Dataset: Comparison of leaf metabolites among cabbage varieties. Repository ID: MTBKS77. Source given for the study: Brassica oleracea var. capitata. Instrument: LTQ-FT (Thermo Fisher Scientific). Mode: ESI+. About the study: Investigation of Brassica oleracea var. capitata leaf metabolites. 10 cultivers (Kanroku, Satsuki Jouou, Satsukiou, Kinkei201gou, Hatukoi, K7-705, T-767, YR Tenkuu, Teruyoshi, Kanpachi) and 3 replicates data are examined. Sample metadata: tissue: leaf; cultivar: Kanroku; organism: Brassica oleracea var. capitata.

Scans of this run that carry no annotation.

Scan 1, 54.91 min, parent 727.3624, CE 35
m/z | rel. int. [%]
681.5944 | 100
597.5411 | 75
708.8324 | 41
564.6326 | 38
416.9003 | 30
614.4655 | 30
659.1463 | 29
713.4047 | 29
484.4243 | 25
709.4778 | 25
486.4821 | 23
568.7142 | 23
651.3845 | 22
664.5393 | 22
394.3541 | 21
461.2534 | 21
694.9171 | 20
425.1800 | 18
513.2021 | 18
683.2943 | 18
321.2267 | 18
654.3068 | 17

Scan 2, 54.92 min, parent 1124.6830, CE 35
m/z | rel. int. [%]
1065.5966 | 100
1066.6224 | 83
1105.6627 | 23
1106.6611 | 20
994.6055 | 6
995.6379 | 5
1038.6935 | 3
1096.6451 | 3
1095.6401 | 3
1037.6945 | 3
863.4592 | 2

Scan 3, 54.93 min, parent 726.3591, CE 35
m/z | rel. int. [%]
596.3981 | 100
708.2078 | 46
613.5199 | 43
707.3544 | 37
609.3202 | 26
595.7471 | 11
465.3172 | 8
363.1344 | 7
612.8657 | 7
501.2175 | 6
689.1763 | 5
698.4925 | 4
312.0913 | 4
579.3464 | 4
611.4008 | 4
471.3525 | 4
627.6257 | 4
508.2686 | 4
276.2365 | 3
697.5986 | 3
486.5117 | 3
615.1454 | 3

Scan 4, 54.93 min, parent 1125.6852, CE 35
m/z | rel. int. [%]
1067.6292 | 100
1066.6199 | 42
1107.6907 | 23
1106.8607 | 9
996.6854 | 5
1097.6697 | 5
995.5806 | 4
1039.5853 | 3
1065.5132 | 3

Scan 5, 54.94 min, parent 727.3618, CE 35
m/z | rel. int. [%]
681.6365 | 100
708.7751 | 100
475.1302 | 45
709.4563 | 40
375.0416 | 33
607.9083 | 29
615.4180 | 27
585.6631 | 23
447.2587 | 23
597.2122 | 21
628.6673 | 20
312.9834 | 20
373.9523 | 17
626.4648 | 17
710.0887 | 16
613.4537 | 15
690.9077 | 15
676.5869 | 14
670.1705 | 13
396.2345 | 12
477.2537 | 12
485.0780 | 11

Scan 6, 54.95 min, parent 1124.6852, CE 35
m/z | rel. int. [%]
1066.6121 | 100
1065.6490 | 69
1106.6162 | 24
1105.6158 | 17
995.6543 | 7
994.7292 | 5
1038.6691 | 4
1096.6748 | 3
1095.5194 | 3
864.6428 | 3
1037.6199 | 3

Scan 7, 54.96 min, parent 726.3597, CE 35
m/z | rel. int. [%]
596.3898 | 100
708.1209 | 79
613.4708 | 52
609.2503 | 37
614.3923 | 35
707.4076 | 26
515.2363 | 18
368.3786 | 13
453.9916 | 11
694.5488 | 10
309.2227 | 9
315.3183 | 8
485.4209 | 8
607.9592 | 8
513.5223 | 8
494.0752 | 8
693.4687 | 7
665.5677 | 6
679.4803 | 6
472.2552 | 6
663.1532 | 6
655.3004 | 5

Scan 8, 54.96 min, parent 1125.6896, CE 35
m/z | rel. int. [%]
1066.7634 | 100
1067.6731 | 83
1107.6799 | 25
1106.6417 | 23
1066.0588 | 18
995.6812 | 6
996.5941 | 6
1039.6860 | 4
864.6572 | 4
1038.6385 | 3
1097.7114 | 3
1096.6707 | 3
995.0051 | 3

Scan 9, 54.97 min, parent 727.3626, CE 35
m/z | rel. int. [%]
681.5602 | 100
709.3138 | 62
708.3217 | 57
597.5912 | 42
677.4935 | 26
683.2424 | 24
615.9114 | 17
606.2968 | 16
669.3097 | 16
614.9334 | 16
411.4318 | 15
524.3048 | 14
486.1470 | 13
613.2347 | 12
525.7071 | 11
546.4799 | 11
461.2997 | 10
471.4767 | 8
555.8257 | 8
624.2858 | 7
472.4980 | 7
627.9376 | 6

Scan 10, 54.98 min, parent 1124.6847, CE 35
m/z | rel. int. [%]
1065.7102 | 100
1066.6357 | 94
1106.6479 | 25
1105.7004 | 23
994.6128 | 7
995.5785 | 6
1096.6616 | 4
1095.6121 | 3
1037.6559 | 3
1038.6633 | 3
863.5004 | 3
898.6022 | 2

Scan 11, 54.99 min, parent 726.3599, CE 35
m/z | rel. int. [%]
596.5528 | 100
707.9092 | 96
613.4726 | 54
609.1547 | 23
485.4384 | 23
597.4261 | 22
443.1852 | 19
708.6953 | 18
484.3531 | 14
612.8476 | 12
622.5519 | 10
488.0597 | 9
317.0811 | 8
681.3598 | 8
472.0872 | 8
652.6247 | 8
545.5140 | 6
611.7907 | 6
470.2520 | 5
461.5197 | 4
619.2886 | 4
631.4863 | 4

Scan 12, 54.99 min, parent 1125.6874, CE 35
m/z | rel. int. [%]
1066.5919 | 100
1067.6486 | 93
1107.7385 | 22
1106.6592 | 19
995.5361 | 7
996.6616 | 5
1038.6671 | 4
1097.7258 | 4
1096.6960 | 4
1039.6505 | 3
1063.8051 | 2
864.4792 | 2

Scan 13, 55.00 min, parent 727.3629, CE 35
m/z | rel. int. [%]
709.1783 | 100
597.6393 | 77
681.1458 | 64
614.4457 | 48
485.4211 | 42
457.2983 | 41
615.6743 | 29
681.8036 | 27
652.7128 | 26
698.7047 | 25
708.3659 | 24
474.1699 | 18
495.0419 | 17
366.4427 | 17
385.2619 | 14
507.6794 | 14
636.2794 | 13
401.2148 | 13
609.2856 | 13
486.2927 | 13
594.5630 | 12
667.1826 | 11

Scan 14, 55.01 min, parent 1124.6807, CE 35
m/z | rel. int. [%]
1066.6608 | 100
1065.6997 | 58
1106.6294 | 27
1105.6553 | 13
995.6191 | 7
994.5449 | 6
1038.5509 | 4
1096.7174 | 3
1037.6007 | 2
1095.6499 | 2

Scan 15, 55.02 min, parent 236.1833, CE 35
m/z | rel. int. [%]
86.1227 | 100
87.2215 | 58

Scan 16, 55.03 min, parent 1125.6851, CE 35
m/z | rel. int. [%]
1067.6421 | 100
1066.7092 | 94
1107.6462 | 25
1106.6533 | 23
1065.9597 | 14
996.6775 | 7
995.6328 | 7
1039.6482 | 5
1096.5974 | 3
1097.5909 | 3
1038.6327 | 3
864.4386 | 2

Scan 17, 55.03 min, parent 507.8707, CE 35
m/z | rel. int. [%]
490.2329 | 100
496.4577 | 63
489.4394 | 35
182.1066 | 34
498.5747 | 33
422.2083 | 30
351.2234 | 27
321.8396 | 26
491.0019 | 19
464.8993 | 14
312.3242 | 13
463.1438 | 13
207.9380 | 12
432.1490 | 12
478.8155 | 11
407.2665 | 11
265.9207 | 10
380.9641 | 6
341.1788 | 5
335.2202 | 5
436.0865 | 5
480.2054 | 4

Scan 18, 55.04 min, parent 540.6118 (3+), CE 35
m/z | rel. int. [%]
735.6993 | 100
666.1409 | 60
482.1748 | 43
525.9772 | 42
483.0584 | 38
513.3439 | 36
473.0002 | 31
523.3155 | 26
464.1151 | 25
736.8879 | 19
1194.9625 | 14
663.2431 | 12
808.7017 | 12
1222.6002 | 8

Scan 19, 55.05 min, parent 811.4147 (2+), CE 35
m/z | rel. int. [%]
736.5966 | 100
679.7706 | 28
680.3861 | 23
737.4261 | 18
1164.5276 | 15
788.5788 | 14
666.1001 | 13
722.6617 | 12
681.0120 | 10
1065.5187 | 10
1165.5657 | 9
787.8256 | 9
793.2210 | 7
1221.5867 | 7
1222.5645 | 5
727.6182 | 5
794.0992 | 5
801.7516 | 5
1066.5326 | 4
994.4449 | 4
723.4434 | 4
1166.5471 | 3

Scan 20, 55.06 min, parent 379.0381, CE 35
m/z | rel. int. [%]
310.9648 | 100
309.9924 | 30

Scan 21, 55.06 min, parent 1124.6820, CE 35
m/z | rel. int. [%]
1065.7190 | 100
1066.6310 | 100
1106.6609 | 24
1105.7021 | 23
995.5776 | 7
994.5942 | 6
1037.5963 | 3
1096.7273 | 3
1038.6071 | 3
1095.5946 | 3
863.4961 | 2
864.6085 | 2

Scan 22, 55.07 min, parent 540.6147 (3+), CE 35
m/z | rel. int. [%]
736.9496 | 100
736.3380 | 66
525.8829 | 38
496.4144 | 37
369.0260 | 32
510.0735 | 29
482.3015 | 16
836.0108 | 15
447.9642 | 12
471.8791 | 11
440.6007 | 10
555.5798 | 10
1331.2599 | 7
872.3839 | 7
406.1992 | 6
523.4059 | 5
781.1934 | 4
938.6245 | 4

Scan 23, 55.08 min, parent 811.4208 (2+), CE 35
m/z | rel. int. [%]
736.5927 | 100
680.4886 | 33
679.7960 | 25
788.1453 | 19
737.4572 | 17
1164.5319 | 15
666.1321 | 14
722.6485 | 13
1165.5332 | 10
793.1497 | 7
1065.5225 | 7
794.1184 | 6
1222.6528 | 6
1221.5935 | 5
1066.5070 | 5
801.8030 | 5
788.8942 | 4
1166.5780 | 4
727.6786 | 4
994.3917 | 4
667.0140 | 3
308.1537 | 3

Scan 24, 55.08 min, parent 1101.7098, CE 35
m/z | rel. int. [%]
665.2325 | 100
647.3658 | 27
1083.6897 | 24
1043.3983 | 19
485.3408 | 17
607.2065 | 11
891.5642 | 9
486.2996 | 6
988.6194 | 5
970.4622 | 5
339.1792 | 4
637.2620 | 4
598.3903 | 3
892.5532 | 3
391.3755 | 3
536.1819 | 3
632.2095 | 2
504.2739 | 2

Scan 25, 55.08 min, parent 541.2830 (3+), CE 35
m/z | rel. int. [%]
736.7562 | 100
491.5533 | 11
509.8674 | 7
525.7825 | 6
680.3626 | 4
498.0176 | 3

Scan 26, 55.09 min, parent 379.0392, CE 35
m/z | rel. int. [%]
310.9815 | 100
309.9945 | 32

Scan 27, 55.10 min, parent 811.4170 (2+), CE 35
m/z | rel. int. [%]
736.6109 | 100
680.0970 | 49
788.1680 | 16
1164.5413 | 16
737.5308 | 13
1165.5630 | 11
666.0583 | 11
680.9539 | 9
723.1148 | 8
1221.6284 | 7
1065.4785 | 7
722.3799 | 7
793.6258 | 7
801.6972 | 5
1222.5023 | 5
789.1488 | 4
1066.4502 | 4
727.7510 | 4
994.4247 | 3
728.5988 | 3
1166.5859 | 3
792.8867 | 3

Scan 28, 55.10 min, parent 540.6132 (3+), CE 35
m/z | rel. int. [%]
736.6732 | 100
513.8726 | 86
502.9390 | 83
509.2469 | 52
321.0329 | 50
627.0533 | 39
483.6520 | 31
242.2872 | 28
510.7477 | 22
512.7093 | 21
511.8795 | 19
522.4464 | 18
812.5806 | 17
188.2130 | 16
246.2004 | 15
518.6754 | 12
282.7126 | 12
409.4379 | 10
332.4915 | 7
877.4890 | 7

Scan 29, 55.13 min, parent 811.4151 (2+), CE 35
m/z | rel. int. [%]
736.6888 | 100
680.2264 | 48
737.4876 | 27
788.2579 | 21
1165.5256 | 18
666.1268 | 14
722.7313 | 13
680.8495 | 12
1164.5435 | 11
728.0760 | 9
1222.5852 | 9
1166.4373 | 8
793.2074 | 7
793.9661 | 7
1066.5242 | 7
788.9195 | 6
801.9000 | 5
1221.5088 | 5
1065.6570 | 5
723.5104 | 5
667.0264 | 4
995.5522 | 4

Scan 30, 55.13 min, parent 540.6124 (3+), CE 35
m/z | rel. int. [%]
736.3716 | 100
523.2249 | 60
737.0471 | 46
484.2925 | 45
1010.8329 | 41
430.8412 | 34
579.3253 | 33
995.6067 | 25
626.3546 | 21
505.1249 | 11
464.2882 | 11
407.1496 | 10
451.3188 | 9
